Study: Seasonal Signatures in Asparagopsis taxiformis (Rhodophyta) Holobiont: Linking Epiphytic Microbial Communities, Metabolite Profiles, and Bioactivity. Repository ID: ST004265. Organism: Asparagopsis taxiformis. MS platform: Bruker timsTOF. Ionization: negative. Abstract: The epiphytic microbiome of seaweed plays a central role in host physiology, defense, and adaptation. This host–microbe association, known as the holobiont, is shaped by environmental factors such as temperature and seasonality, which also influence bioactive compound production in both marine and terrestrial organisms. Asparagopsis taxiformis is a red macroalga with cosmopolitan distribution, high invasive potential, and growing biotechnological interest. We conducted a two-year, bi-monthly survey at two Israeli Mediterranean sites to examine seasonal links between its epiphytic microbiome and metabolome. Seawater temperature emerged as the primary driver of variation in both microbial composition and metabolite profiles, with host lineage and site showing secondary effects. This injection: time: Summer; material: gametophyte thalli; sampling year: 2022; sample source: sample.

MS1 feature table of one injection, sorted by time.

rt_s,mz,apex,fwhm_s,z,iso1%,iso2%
640,801.5727,3.1e3,34,-,-,-
640,707.4890,2.7e3,11,-,-,-
640,490.3566,2.3e3,7,-,-,-
640,591.4309,2.1e3,47,-,-,-
640,502.4193,1.8e3,21,-,-,-
642,218.8311,4.3e3,176,-,-,-
642,503.3740,4.1e3,15,-,-,-
642,864.5206,3.9e3,32,-,-,-
642,585.3599,3.3e3,47,-,-,-
642,170.8451,3.1e3,61,-,-,-
642,746.3453,2.2e3,21,-,-,-
642,597.4521,2.1e3,7,-,-,-
642,353.3422,1.9e3,13,-,-,-
644,581.3263,4.2e3,11,-,-,-
644,537.3958,4.0e3,40,-,-,-
644,679.4496,4.0e3,44,-,-,-
644,840.4769,3.3e3,36,1,64,-
644,383.1748,3.2e3,79,-,-,-
644,769.5469,3.1e3,11,-,-,-
644,418.3434,3.0e3,57,-,-,-
644,725.4998,2.9e3,29,-,-,-
644,804.4993,2.9e3,23,-,-,-
644,613.3289,2.9e3,48,-,-,-
644,311.1174,2.2e3,95,-,-,-
644,733.4334,2.2e3,76,-,-,-
644,669.6050,2.1e3,46,-,-,-
646,787.4372,4.4e3,17,-,-,-
646,587.2140,4.1e3,9,-,-,-
646,515.2814,4.0e3,37,-,-,-
646,501.4165,3.9e3,76,-,-,-
646,479.3052,3.9e3,65,-,-,-
646,850.5041,3.6e3,34,-,-,-
646,845.6367,3.4e3,39,1,70,-
646,598.3703,3.1e3,33,-,-,-
646,705.5070,3.0e3,15,3,77,-
646,647.3056,3.0e3,35,-,-,-
646,525.1951,2.8e3,9,-,-,-
646,529.1912,2.6e3,7,-,-,-
646,704.6801,2.6e3,13,-,-,-
646,582.3597,2.4e3,36,-,-,-
646,596.3770,2.2e3,60,-,-,-
646,196.8428,2.2e3,13,-,-,-
648,557.3160,4.2e3,9,-,-,-
648,1175.7754,4.2e3,17,1,84,-
648,555.3137,4.0e3,17,-,-,-
648,720.0506,4.0e3,13,2,104,-
648,761.5758,3.8e3,68,-,-,-
648,775.4399,3.8e3,7,-,-,-
648,618.2816,3.6e3,13,-,-,-
648,717.6114,3.4e3,75,-,-,-
648,121.0294,3.3e3,26,-,-,-
648,738.4712,3.3e3,47,1,66,-
648,707.5788,3.2e3,28,-,-,-
648,605.4459,3.0e3,59,-,-,-
648,704.8706,3.0e3,7,-,-,-
648,704.9367,2.9e3,9,2,116,-
648,779.5719,2.8e3,40,-,-,-
648,755.4211,2.8e3,19,-,-,-
648,704.8207,2.8e3,9,-,-,-
648,704.9045,2.8e3,9,-,-,-
648,773.5384,2.7e3,23,-,-,-
648,824.6466,2.6e3,36,-,-,-
648,705.8181,2.6e3,7,-,-,-
648,815.5870,2.5e3,19,-,-,-
648,508.3656,2.4e3,67,-,-,-
650,789.4528,3.8e3,13,-,-,-
650,611.3829,3.5e3,45,-,-,-
650,705.1061,2.9e3,13,3,118,-
650,720.5930,2.9e3,7,-,-,-
650,661.5785,2.8e3,15,-,-,-
650,704.6988,2.7e3,11,3,118,-
650,720.6602,2.6e3,9,-,-,-
650,779.5177,2.5e3,11,-,-,-
650,740.2190,2.4e3,7,-,-,-
650,704.4631,2.4e3,9,2,106,-
650,765.5547,2.4e3,33,-,-,-
650,425.1854,2.2e3,75,-,-,-
652,707.4085,4.4e3,9,1,53,-
652,561.4380,3.7e3,63,-,-,-
652,717.5725,3.2e3,42,-,-,-
652,755.5269,3.2e3,37,-,-,-
652,853.3659,3.2e3,26,-,-,-
652,787.5577,3.1e3,32,-,-,-
652,773.6334,2.6e3,45,-,-,-
652,174.0771,2.6e3,11,-,-,-
652,696.6148,2.5e3,13,-,-,-
652,866.5140,2.5e3,20,-,-,-
652,531.3730,2.0e3,99,-,-,-
653,709.3256,4.3e3,8,-,-,-
653,357.3197,3.3e3,41,-,-,-
653,657.4566,2.9e3,31,-,-,-
653,724.4567,2.8e3,100,-,-,-
653,762.5781,2.7e3,61,1,76,-
653,755.4335,2.7e3,11,-,-,-
653,710.2651,2.6e3,24,-,-,-
653,514.3610,2.4e3,37,-,-,-
655,867.5219,2.6e3,17,-,-,-
655,443.1417,2.6e3,73,-,-,-
657,288.7789,3.1e3,39,-,-,-
657,735.3146,2.7e3,23,-,-,-
657,847.4157,2.6e3,8,-,-,-
657,421.1491,1.9e3,24,-,-,-
659,365.2187,2.5e3,74,-,-,-
659,645.5125,1.6e3,17,-,-,-
661,114.9492,3.5e3,40,-,-,-
661,174.8410,3.0e3,61,-,-,-
661,237.0987,2.2e3,33,-,-,-
661,755.4429,2.0e3,17,-,-,-
661,433.2636,1.4e3,19,-,-,-
663,425.3643,3.0e3,21,-,-,-
663,582.3017,2.3e3,11,-,-,-
663,536.2960,2.3e3,25,-,-,-
663,739.4176,1.8e3,9,-,-,-
663,221.1548,1.7e3,26,-,-,-
663,691.5209,1.6e3,15,-,-,-
665,557.3159,4.2e3,12,-,-,-
665,607.2366,3.4e3,10,-,-,-
665,299.0448,3.2e3,96,-,-,-
665,567.3463,2.9e3,8,-,-,-
665,735.5276,2.1e3,32,1,69,-
665,332.2886,2.1e3,17,-,-,-
665,377.2933,2.1e3,28,-,-,-
665,598.3159,2.0e3,9,-,-,-
665,538.2955,1.9e3,12,-,-,-
665,584.2996,1.8e3,11,-,-,-
665,134.8651,1.8e3,12,-,-,-
665,671.2981,1.5e3,10,-,-,-
665,606.4485,1.4e3,16,-,-,-
665,404.3279,1.3e3,10,-,-,-
666,591.1831,4.1e3,14,-,-,-
666,491.3737,3.4e3,12,-,-,-
666,320.9984,3.2e3,29,-,-,-
666,609.4524,2.9e3,8,-,-,-
666,551.2079,2.8e3,12,-,-,-
666,367.1622,2.6e3,116,-,-,-
666,709.4927,2.6e3,41,-,-,-
666,791.5338,2.5e3,12,-,-,-
666,131.9446,2.5e3,34,-,-,-
666,521.3419,2.3e3,17,-,-,-
666,254.9870,2.0e3,7,-,-,-
666,615.2290,2.0e3,11,-,-,-
666,549.4225,1.8e3,21,-,-,-
666,132.9235,1.5e3,20,-,-,-
666,469.2876,1.3e3,8,-,-,-
666,689.0947,1.2e3,13,-,-,-
668,553.2091,4.2e3,16,-,-,-
668,565.3482,3.7e3,12,-,-,-
668,302.9880,3.5e3,11,-,-,-
668,613.2293,3.3e3,14,-,-,-
668,587.1900,3.2e3,8,-,-,-
668,759.6178,2.8e3,75,-,-,-
668,154.9475,2.6e3,68,-,-,-
668,805.5473,2.4e3,12,1,65,-
668,127.0014,2.3e3,80,-,-,-
668,555.2071,2.3e3,14,-,-,-
668,597.2153,2.1e3,14,-,-,-
668,688.2667,1.9e3,8,-,-,-
668,101.9241,1.9e3,21,-,-,-
668,597.4530,1.7e3,6,-,-,-
668,689.1959,1.5e3,8,-,-,-
668,526.3127,1.4e3,13,-,-,-
670,101.9337,3.7e3,64,-,-,-
670,141.0171,3.4e3,62,-,-,-
670,591.4305,2.1e3,27,-,-,-
670,588.2181,2.0e3,9,-,-,-
670,253.0937,1.9e3,12,-,-,-
670,411.1699,1.9e3,34,-,-,-
671,575.1877,3.8e3,12,-,-,-
671,665.5365,3.1e3,45,-,-,-
671,959.4953,2.8e3,13,-,-,-
671,603.2278,2.4e3,12,-,-,-
671,519.3062,2.4e3,10,-,-,-
671,974.5150,1.8e3,10,-,-,-
671,707.4056,1.7e3,6,-,-,-
673,589.2127,3.2e3,12,-,-,-
673,585.2167,3.1e3,13,-,-,-
673,949.4664,2.5e3,13,-,-,-
673,535.3207,2.5e3,12,-,-,-
673,521.3045,2.1e3,10,-,-,-
673,689.1489,1.3e3,21,-,-,-
673,244.8279,1.2e3,9,-,-,-
674,379.3589,1.7e3,9,-,-,-
674,708.2512,1.3e3,8,-,-,-
675,543.2070,3.4e3,13,-,-,-
675,539.2113,3.0e3,13,-,-,-
675,973.5124,2.9e3,15,-,-,-
675,691.1411,1.3e3,10,-,-,-
675,688.9951,1.2e3,6,-,-,-
675,688.8501,1.2e3,18,-,-,-
675,688.2518,1.1e3,7,-,-,-
677,556.3012,3.8e3,11,-,-,-
677,666.3032,2.0e3,30,-,-,-
677,688.9528,1.2e3,17,-,-,-
677,236.1065,1.2e3,12,-,-,-
678,405.0370,3.5e3,12,-,-,-
678,379.3219,2.6e3,9,-,-,-
678,332.2955,2.0e3,11,-,-,-
678,305.0039,1.8e3,9,-,-,-
680,391.0212,3.4e3,12,-,-,-
681,298.2393,3.0e3,6,-,-,-
